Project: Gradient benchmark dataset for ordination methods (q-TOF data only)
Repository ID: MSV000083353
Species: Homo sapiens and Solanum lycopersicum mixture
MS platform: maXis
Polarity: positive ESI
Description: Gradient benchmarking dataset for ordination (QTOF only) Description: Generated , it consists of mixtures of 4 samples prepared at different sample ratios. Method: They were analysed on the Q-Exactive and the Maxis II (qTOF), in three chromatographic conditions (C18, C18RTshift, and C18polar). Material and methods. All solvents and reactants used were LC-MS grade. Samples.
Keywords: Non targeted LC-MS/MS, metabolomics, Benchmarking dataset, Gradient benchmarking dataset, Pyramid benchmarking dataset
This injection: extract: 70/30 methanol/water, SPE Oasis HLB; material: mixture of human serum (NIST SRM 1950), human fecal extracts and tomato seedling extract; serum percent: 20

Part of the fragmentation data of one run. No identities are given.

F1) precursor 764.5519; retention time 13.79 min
strong: m/z 215.1795; 261.2245; 307.2278; 335.2576; 336.2597
medium: m/z 135.1151; 233.1921; 308.2294; 491.2596; 567.4425

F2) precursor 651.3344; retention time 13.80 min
strong: m/z 559.2692; 560.2749; 587.2596; 619.2949; 620.2972
medium: m/z 473.2363; 513.2328; 549.2840; 561.2776; 588.2723

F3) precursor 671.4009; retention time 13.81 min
strong: m/z 308.2941
medium: m/z 286.0269; 288.0244; 309.2976; 318.0536; 346.0833; 364.0935

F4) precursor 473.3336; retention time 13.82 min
strong: m/z 249.0686; 305.1298; 361.1897; 362.1986
medium: m/z 147.1160; 250.0778; 306.1324; 362.1685; 417.2588; 471.3482

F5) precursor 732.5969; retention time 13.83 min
strong: m/z 215.1788; 339.2671; 414.3010; 415.3047
medium: m/z 135.1169; 158.0797; 211.1480; 229.1564; 321.2585; 340.2721

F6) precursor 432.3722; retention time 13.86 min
strong: m/z 151.0750; 191.1058
medium: m/z 152.0833; 164.0839; 189.0911; 192.1082; 205.1224
weak: m/z 135.0805; 163.1105; 190.0999

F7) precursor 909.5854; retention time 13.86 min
strong: m/z 653.3057; 659.3554; 659.3895; 747.5092; 769.4915; 770.4987
medium: m/z 311.2629; 347.0891

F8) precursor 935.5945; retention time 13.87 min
strong: m/z 491.1257; 519.2983; 657.3551; 681.3398; 769.4866; 933.1709
medium: m/z 191.1001

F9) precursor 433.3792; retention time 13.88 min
strong: m/z 151.0748; 191.1063
medium: m/z 152.0809; 164.0828; 177.0913; 189.0917; 192.1096; 205.1222
weak: m/z 135.0781; 190.0963

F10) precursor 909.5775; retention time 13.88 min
strong: m/z 519.2941; 653.3135; 654.3268; 655.3248; 659.3654; 747.4990; 769.4791; 770.4764; 818.4193
medium: m/z 187.1513

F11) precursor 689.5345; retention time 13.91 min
strong: m/z 95.0842; 123.1143; 149.1338; 187.0418; 195.0075; 263.2342; 552.5352; 575.4948; 576.5010; 687.3560

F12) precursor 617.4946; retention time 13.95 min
strong: m/z 335.2149; 337.2272; 339.2510; 475.9890; 477.9902; 540.0083; 558.0093
medium: m/z 340.2505; 413.9808; 455.9877

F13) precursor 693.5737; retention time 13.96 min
strong: m/z 552.5331; 553.5398
medium: m/z 309.2990; 312.1776; 326.3026; 431.3633; 522.5285; 524.5053; 554.5539
weak: m/z 107.0513

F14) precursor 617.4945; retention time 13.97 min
strong: m/z 335.2213; 339.2506; 475.9971; 477.9912; 540.0070; 558.0239
medium: m/z 351.9614; 455.9945; 457.9842; 615.4401

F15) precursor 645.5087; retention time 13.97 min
strong: m/z 95.0865; 107.0862; 135.1167; 185.1373; 301.2505; 359.2990; 447.3854; 519.3929; 642.4575; 643.4498

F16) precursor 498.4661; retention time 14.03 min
strong: m/z 196.2068; 208.2054
medium: m/z 197.2093; 209.2111; 226.2171

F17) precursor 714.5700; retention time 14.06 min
strong: m/z 262.2529; 263.2546
medium: m/z 250.2494; 280.2660; 435.2696; 504.4718; 516.4759; 517.4694; 534.4823; 535.4883

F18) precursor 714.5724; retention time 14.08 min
strong: m/z 262.2534; 263.2550
medium: m/z 250.2537; 272.2572; 280.2646; 516.4777; 517.4792; 534.4916

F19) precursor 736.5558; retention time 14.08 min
strong: m/z 184.0683; 228.1471; 272.2567; 282.2765; 342.2752; 343.2833; 554.5185; 555.5118; 621.4822; 734.4877

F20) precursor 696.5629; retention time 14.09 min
strong: m/z 262.2551; 263.2544
medium: m/z 95.0853; 250.2581; 518.4987; 522.5251; 524.4978; 552.5347; 553.5284; 622.0322

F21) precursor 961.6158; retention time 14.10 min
strong: m/z 284.8231; 285.7884; 683.3655; 684.3661; 736.5308; 737.5234; 737.5652; 799.5264; 800.5511

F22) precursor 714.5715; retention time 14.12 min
strong: m/z 262.2527
medium: m/z 250.2527; 263.2561; 280.2637; 516.4772; 517.4796; 534.4882
weak: m/z 272.2580

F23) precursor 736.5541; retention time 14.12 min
strong: m/z 134.9781; 320.2584; 342.2832; 464.2888; 482.3099; 483.3085; 556.4717

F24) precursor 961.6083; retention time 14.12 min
strong: m/z 681.3488; 682.3398; 683.3687; 684.3619; 736.5271; 799.5195
medium: m/z 497.2355; 734.5136; 735.5216; 800.5204

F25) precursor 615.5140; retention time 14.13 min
strong: m/z 107.0849; 109.1014; 121.0995; 147.1153; 161.1332; 163.1460; 261.2209; 335.2569; 337.2758; 597.4857

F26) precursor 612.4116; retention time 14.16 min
strong: m/z 182.0499; 194.0468; 196.0672; 250.1123; 544.3333; 556.3315
medium: m/z 121.0979; 197.0721; 335.2567; 545.3350

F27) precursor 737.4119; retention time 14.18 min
strong: m/z 342.2789
medium: m/z 175.1463; 286.0233; 318.0616; 343.2836; 346.0897; 627.4745; 705.3552; 706.3748; 735.4509

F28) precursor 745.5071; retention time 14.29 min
strong: m/z 324.3214; 491.2625; 495.2896; 550.5227
medium: m/z 133.0658; 145.0489; 163.1522; 184.0742; 496.2914; 573.4691

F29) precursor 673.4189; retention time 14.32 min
strong: m/z 308.2948; 309.2978; 334.0824; 641.3600
medium: m/z 156.1396; 200.1681; 208.0668; 335.0998; 336.1002; 643.3876

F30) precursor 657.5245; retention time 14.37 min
strong: m/z 375.2515; 377.2644; 378.2703
medium: m/z 125.0223; 376.2602
weak: m/z 295.2614

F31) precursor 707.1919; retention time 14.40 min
strong: m/z 134.9833; 184.0685; 262.2478; 301.0596; 357.0662; 431.0894; 575.4982; 595.4706; 596.4701; 705.4465

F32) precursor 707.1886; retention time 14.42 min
strong: m/z 134.9811; 223.0674; 224.0618; 225.0678; 285.0106; 299.0606; 300.0593; 355.0663; 356.0709; 357.0694

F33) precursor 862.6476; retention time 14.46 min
strong: m/z 264.2675; 520.5077
medium: m/z 252.2685; 265.2728; 282.2773; 502.4946; 521.5126
weak: m/z 844.6105

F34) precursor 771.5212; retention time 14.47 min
strong: m/z 493.2778; 494.2858; 519.2971
medium: m/z 97.0280; 161.1348; 309.2435; 364.3284; 520.2977; 768.5735; 769.4927

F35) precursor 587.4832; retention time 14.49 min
strong: m/z 109.1004; 133.1007; 135.1157; 147.1172; 215.1817; 261.2225; 309.2423; 335.2566; 558.0159; 569.4554

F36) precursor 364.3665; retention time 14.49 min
strong: m/z 98.0587; 121.0630; 134.9930; 154.1208; 182.1516; 235.1483; 284.3014; 296.3268; 308.2983; 309.3120

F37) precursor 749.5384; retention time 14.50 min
strong: m/z 261.2217; 309.2419; 335.2579; 337.2632; 355.2641; 587.4674
medium: m/z 149.1295; 161.1290; 215.1806; 588.4712

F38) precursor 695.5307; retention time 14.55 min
strong: m/z 695.5254
medium: m/z 190.9032; 262.2592; 313.2804; 522.5449; 552.5284; 693.4632; 693.5284; 693.5749
weak: m/z 243.0147

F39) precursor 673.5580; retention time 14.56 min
strong: m/z 309.2589; 337.2517; 355.2634; 356.2648
medium: m/z 145.1015; 227.1439; 245.1544; 310.2604; 338.2536; 357.2788

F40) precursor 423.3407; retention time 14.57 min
strong: m/z 165.0911; 205.1212
medium: m/z 93.0619; 95.0839; 109.0992; 123.1204; 164.0799; 166.0911; 191.1058; 203.1026

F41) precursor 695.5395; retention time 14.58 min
strong: m/z 190.9010; 262.2613; 280.2665; 323.2533; 395.2074; 395.2570; 534.5179; 552.5290; 693.4792; 693.5173

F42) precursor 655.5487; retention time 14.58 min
strong: m/z 355.2632; 375.2506; 377.2659; 401.2652
medium: m/z 145.0984; 201.1621; 215.1739; 245.1560; 309.2611; 337.2491

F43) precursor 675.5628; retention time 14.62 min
strong: m/z 245.1551; 309.2575; 337.2535; 355.2649; 356.2646; 357.2828
medium: m/z 145.1018; 265.2494; 310.2586; 358.2826

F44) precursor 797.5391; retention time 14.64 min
strong: m/z 519.2916; 520.2981
medium: m/z 184.0762; 335.2578; 521.3027
weak: m/z 203.0533; 497.3133

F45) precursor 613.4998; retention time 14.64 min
strong: m/z 109.0996; 145.1001; 147.1159; 161.1315; 173.1331; 259.2039; 261.2236; 335.2603; 337.2714; 595.4718

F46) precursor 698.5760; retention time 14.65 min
strong: m/z 262.2526
medium: m/z 263.2569; 280.2654; 518.4925
weak: m/z 250.2513

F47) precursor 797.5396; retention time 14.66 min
strong: m/z 519.2932; 520.2953
medium: m/z 335.2580; 521.2982

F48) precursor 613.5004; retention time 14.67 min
strong: m/z 133.1005; 147.1151; 149.1308; 159.1162; 173.1317; 259.2070; 261.2213; 335.2577; 337.2737; 595.4730

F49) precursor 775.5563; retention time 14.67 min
strong: m/z 261.2214; 335.2595; 336.2628; 613.4835
medium: m/z 121.1012; 149.1315; 161.1320; 173.1300; 259.2065; 369.2426

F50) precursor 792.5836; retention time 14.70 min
strong: m/z 335.2585
medium: m/z 261.2215; 336.2631; 337.2767; 519.2940
weak: m/z 95.0850; 135.1153; 145.0995; 595.4739; 596.4775

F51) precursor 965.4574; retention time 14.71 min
strong: m/z 797.5161; 798.5176
medium: m/z 519.2899; 520.3060; 799.5165

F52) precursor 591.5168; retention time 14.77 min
strong: m/z 261.2205; 313.2751; 335.2553
medium: m/z 91.0536; 95.0828; 109.0992; 159.1169; 163.1449; 314.2803; 336.2637

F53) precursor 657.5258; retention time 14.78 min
strong: m/z 357.2817; 401.2671; 402.2684
medium: m/z 125.0214; 375.2505
weak: m/z 195.1381; 403.2660

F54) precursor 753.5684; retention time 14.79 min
strong: m/z 261.2191; 313.2722; 314.2816; 335.2585; 709.3817; 710.3808; 711.3795; 712.3819
medium: m/z 173.1343; 336.2634

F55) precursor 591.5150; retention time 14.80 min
strong: m/z 261.2209; 313.2745; 314.2757; 335.2567
medium: m/z 109.1013; 135.1162; 149.1311; 173.1328; 243.2112; 336.2623

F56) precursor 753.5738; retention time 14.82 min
strong: m/z 261.2201; 313.2722; 335.2576
medium: m/z 314.2756; 336.2638; 573.4811; 709.3849; 710.3816; 711.3710; 712.3801

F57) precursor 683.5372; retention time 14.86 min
strong: m/z 401.2670; 402.2715; 403.2804
medium: m/z 125.0218; 404.2816; 573.4866; 574.4953
weak: m/z 623.4995

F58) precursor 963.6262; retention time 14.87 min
strong: m/z 683.3580; 684.3762
medium: m/z 337.2746; 683.2936; 685.3715; 801.5524; 803.5574

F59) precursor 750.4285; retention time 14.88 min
strong: m/z 709.3758; 710.3825; 711.3802
medium: m/z 313.2717; 712.3884
weak: m/z 335.2483; 683.5161

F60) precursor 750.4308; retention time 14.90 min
strong: m/z 709.3826; 710.3810; 711.3828
medium: m/z 683.5100; 712.3782
weak: m/z 313.2760; 684.5359; 709.2872

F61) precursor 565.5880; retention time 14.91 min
strong: m/z 281.2975; 282.2800; 310.3108; 311.3125
medium: m/z 264.2643; 283.2773; 284.2987; 299.3096; 309.3189; 327.3329

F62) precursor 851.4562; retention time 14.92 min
strong: m/z 401.2678; 683.5225; 684.5338
medium: m/z 389.2526; 401.2242; 402.2824; 403.2776; 685.5285; 686.5286
weak: m/z 623.4907

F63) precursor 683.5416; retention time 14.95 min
strong: m/z 401.2657; 402.2687
medium: m/z 403.2756

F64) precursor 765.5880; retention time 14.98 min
strong: m/z 133.0898; 177.1224; 403.2737; 404.2845; 464.2915; 465.2835; 705.5145; 705.5625; 763.5040; 763.5726

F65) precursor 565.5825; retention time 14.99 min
strong: m/z 282.2790; 310.3122; 311.3111
medium: m/z 281.2963; 283.2805; 299.3065; 309.3315; 327.3384; 328.3390

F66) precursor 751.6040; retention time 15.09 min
strong: m/z 357.2791; 358.2821; 709.3795; 710.3818; 711.3812
medium: m/z 195.1363; 339.2666; 693.3442; 712.3887
weak: m/z 247.1636

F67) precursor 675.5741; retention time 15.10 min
strong: m/z 357.2797; 358.2821
medium: m/z 161.1305; 195.1388; 247.1694; 265.2530; 275.1994; 283.2631; 311.2760; 339.2621

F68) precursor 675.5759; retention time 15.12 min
strong: m/z 357.2780; 358.2818
medium: m/z 149.1310; 215.1768; 247.1682; 261.1853; 265.2512; 283.2638; 311.2735; 339.2670

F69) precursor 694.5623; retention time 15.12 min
strong: m/z 158.0805; 201.1659; 265.2494; 323.2580; 339.2699; 357.2801; 414.3001; 415.3031
medium: m/z 215.1807; 358.2785

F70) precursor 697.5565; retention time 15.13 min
strong: m/z 135.1133; 163.1511; 321.2544; 323.2573; 324.2584; 359.2908; 397.2637; 401.2561; 414.2960; 574.4986

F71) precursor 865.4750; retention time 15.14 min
strong: m/z 697.5374; 698.5382
medium: m/z 323.2543; 699.5326

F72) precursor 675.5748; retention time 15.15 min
strong: m/z 357.2791; 358.2820
medium: m/z 135.1161; 215.1789; 221.1532; 247.1700; 261.1852; 265.2521; 311.2740; 339.2680

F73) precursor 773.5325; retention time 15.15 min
strong: m/z 415.2872; 495.2982; 496.2907; 519.2936; 520.2971
medium: m/z 358.2826; 493.2739; 521.3107; 729.4522; 731.4431

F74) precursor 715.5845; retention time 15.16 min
strong: m/z 357.2787; 358.2799; 359.2919
medium: m/z 135.1138; 149.1292; 163.1448; 195.1359; 249.1836; 263.2040; 360.3004

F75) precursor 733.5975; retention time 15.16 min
strong: m/z 357.2805; 359.2958
medium: m/z 149.1323; 163.1476; 195.1356; 221.1557; 247.1666; 341.2818; 358.2840; 360.2965

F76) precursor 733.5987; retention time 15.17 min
strong: m/z 357.2785; 358.2813; 359.2937
medium: m/z 135.1143; 149.1332; 195.1393; 215.1782; 221.1546; 247.1700; 339.2667

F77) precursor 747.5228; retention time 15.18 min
strong: m/z 357.2773; 491.2604; 492.2672; 497.3120; 709.3810; 710.3868
medium: m/z 307.2349; 359.2923; 493.2703; 498.3116

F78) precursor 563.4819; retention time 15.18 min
strong: m/z 215.1790; 233.1916; 282.2786; 307.2278; 310.3106; 313.2735
medium: m/z 281.2936; 309.3259; 311.3168; 327.3359

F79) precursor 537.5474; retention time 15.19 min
strong: m/z 282.2798; 283.2801
medium: m/z 281.2937; 299.3055

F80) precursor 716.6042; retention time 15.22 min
strong: m/z 323.2724; 341.2834; 416.3156; 417.3233
medium: m/z 149.1296; 158.0796; 173.1321; 342.2883; 357.2785; 359.2957

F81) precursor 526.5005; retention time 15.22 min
strong: m/z 224.2377; 236.2373; 237.2390
medium: m/z 225.2422; 254.2463

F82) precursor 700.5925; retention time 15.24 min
strong: m/z 264.2681
medium: m/z 252.2675; 265.2723; 282.2768; 520.5077

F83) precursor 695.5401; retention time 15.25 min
strong: m/z 321.2397; 322.2462
medium: m/z 119.0833; 190.8995; 321.1669; 358.2755; 397.2722; 693.6051
weak: m/z 117.0926; 243.1807

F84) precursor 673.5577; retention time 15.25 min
strong: m/z 299.2581; 357.2789; 358.2829
medium: m/z 149.1299; 245.2310; 253.2542; 261.1819; 263.2440; 281.2432; 339.2662

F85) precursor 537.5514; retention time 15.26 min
strong: m/z 282.2789
medium: m/z 281.2954; 283.2825; 299.3051

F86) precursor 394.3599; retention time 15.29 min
strong: m/z 134.0970; 322.2462; 323.2583
medium: m/z 95.0875; 133.0838; 144.0019; 178.9864

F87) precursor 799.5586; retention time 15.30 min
strong: m/z 117.0909; 519.2930; 520.2960; 521.3106; 522.3169
medium: m/z 217.1168; 337.2632; 349.2335; 797.5010; 797.5670

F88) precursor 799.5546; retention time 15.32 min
strong: m/z 519.2935; 521.3066; 522.3097
medium: m/z 335.2599; 337.2704; 520.2984
weak: m/z 523.3170

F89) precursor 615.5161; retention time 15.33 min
strong: m/z 109.0998; 133.1000; 135.1168; 145.0998; 147.1123; 261.2206; 335.2585; 337.2762; 523.4559; 597.4876

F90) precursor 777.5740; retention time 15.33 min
strong: m/z 261.2205; 335.2563; 336.2626; 337.2720; 338.2697
medium: m/z 133.1009; 147.1167; 371.2594; 615.4970; 616.4965

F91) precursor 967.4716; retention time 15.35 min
strong: m/z 799.5305; 800.5383
medium: m/z 519.2889; 521.3063; 799.4604; 801.5463
weak: m/z 522.3171

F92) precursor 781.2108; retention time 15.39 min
strong: m/z 184.0683; 223.0635; 225.0423; 299.0634; 300.0606; 301.0523; 355.0679; 356.0718; 357.0717; 359.0304

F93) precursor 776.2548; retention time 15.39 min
strong: m/z 223.0634; 285.0077; 299.0620; 355.0688; 356.0681; 359.0286; 371.0999
medium: m/z 357.0663; 360.0268; 429.0929

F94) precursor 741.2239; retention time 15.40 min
strong: m/z 167.0547; 225.0415; 239.0955; 299.0620; 300.0628; 355.0701; 359.0293; 415.0392
medium: m/z 344.9802; 360.0281

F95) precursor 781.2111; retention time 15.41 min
strong: m/z 223.0632; 299.0628; 301.0613; 355.0702; 356.0722; 357.0665; 358.0703; 359.0281; 360.0302; 361.0261

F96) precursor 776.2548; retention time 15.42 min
strong: m/z 223.0648; 285.0100; 299.0627; 300.0618; 355.0707; 356.0732; 359.0286; 371.1001
medium: m/z 225.0442; 429.0897

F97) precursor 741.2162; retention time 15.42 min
strong: m/z 149.0441; 167.0548; 225.0424; 239.0957; 299.0615; 300.0625; 359.0290; 415.0372
medium: m/z 281.0511; 360.0305

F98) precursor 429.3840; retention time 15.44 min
strong: m/z 149.0966; 165.0909; 177.0891; 191.1069; 205.1220
medium: m/z 137.0988; 163.1113; 166.0946; 201.1296; 219.1367

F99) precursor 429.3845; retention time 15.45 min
strong: m/z 165.0905; 177.0910; 205.1222
medium: m/z 149.0955; 163.1113; 166.0938; 175.1094; 187.1096; 191.1051; 219.1400

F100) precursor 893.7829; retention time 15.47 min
strong: m/z 165.0895; 429.3716; 430.3780
weak: m/z 163.1113; 431.3763

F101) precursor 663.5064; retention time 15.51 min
strong: m/z 128.0322; 421.2661; 422.2632; 439.2141; 495.2646; 496.2662; 551.3273; 576.4642; 577.4728; 645.4818

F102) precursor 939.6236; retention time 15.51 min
strong: m/z 347.0887; 365.1039; 521.3078; 659.2414; 659.3665; 660.3281; 683.3525; 684.3681; 778.4047

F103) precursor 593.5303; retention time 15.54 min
strong: m/z 263.2361; 313.2756; 314.2767; 337.2732; 338.2776
medium: m/z 123.1175; 135.1169; 239.2402; 245.2259; 575.4979

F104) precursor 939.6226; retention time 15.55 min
strong: m/z 659.3654; 683.3611; 684.3641
medium: m/z 683.2935; 778.5519

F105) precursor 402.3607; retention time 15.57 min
strong: m/z 136.0508; 137.0588; 138.0650; 177.0909
medium: m/z 109.0632; 149.0554; 150.0667; 163.0743; 178.0958; 191.1079

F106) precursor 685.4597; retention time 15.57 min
strong: m/z 169.0259; 201.1696; 239.2365; 261.2172; 263.2354; 264.2363; 573.4852; 574.4987; 575.4933; 683.5167

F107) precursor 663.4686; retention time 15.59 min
strong: m/z 439.2032; 495.2649; 496.2690; 551.3303; 552.3318; 607.3904
medium: m/z 383.1404; 440.2043; 497.2737; 608.3945

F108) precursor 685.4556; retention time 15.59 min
strong: m/z 131.0844; 239.2348; 261.2177; 335.2635; 401.2668; 573.4846; 574.4794; 575.5052; 655.4756; 683.5306

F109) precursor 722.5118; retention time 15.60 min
strong: m/z 495.2662; 496.2681; 551.3280; 552.3299; 607.3886; 608.3967; 663.4551; 685.4441
medium: m/z 439.2006; 664.4501

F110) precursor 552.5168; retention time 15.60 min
strong: m/z 262.2520
medium: m/z 94.0651; 245.2271; 250.2529; 263.2576; 280.2629; 550.6288
weak: m/z 251.2546; 424.3516

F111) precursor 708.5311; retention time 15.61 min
strong: m/z 439.2037; 495.2649; 496.2727; 551.3296; 552.3358; 607.3873; 608.3972; 663.4537; 664.4559
medium: m/z 134.9827

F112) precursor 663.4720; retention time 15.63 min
strong: m/z 439.2041; 495.2656; 496.2685; 551.3269; 607.3903
medium: m/z 383.1399; 440.2062; 497.2701; 552.3304; 608.3932

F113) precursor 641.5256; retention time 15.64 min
strong: m/z 145.0606; 237.2216; 266.2474; 294.2433; 312.2532; 381.2726
medium: m/z 106.0489; 163.0703; 238.2242; 399.2855

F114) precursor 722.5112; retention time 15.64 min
strong: m/z 439.2031; 495.2654; 496.2694; 551.3291; 552.3329; 607.3876; 608.3956; 663.4514; 664.4553; 685.4353

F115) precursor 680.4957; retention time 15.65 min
strong: m/z 301.2541; 495.2653; 496.2682; 551.3277; 552.3195; 607.3925; 608.3959; 663.4572
medium: m/z 219.2110; 440.2051

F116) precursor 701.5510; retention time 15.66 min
strong: m/z 401.2661
medium: m/z 402.2660

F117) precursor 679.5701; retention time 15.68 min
strong: m/z 113.0578; 301.2544; 302.2539; 319.2638; 439.2002; 495.2666; 551.3253; 607.3922
medium: m/z 496.2668; 552.3322

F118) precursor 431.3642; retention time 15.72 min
strong: m/z 151.0744; 165.0921; 167.0705; 177.0894; 179.0665; 191.1035
medium: m/z 149.0951; 163.1115; 165.0528; 177.1288
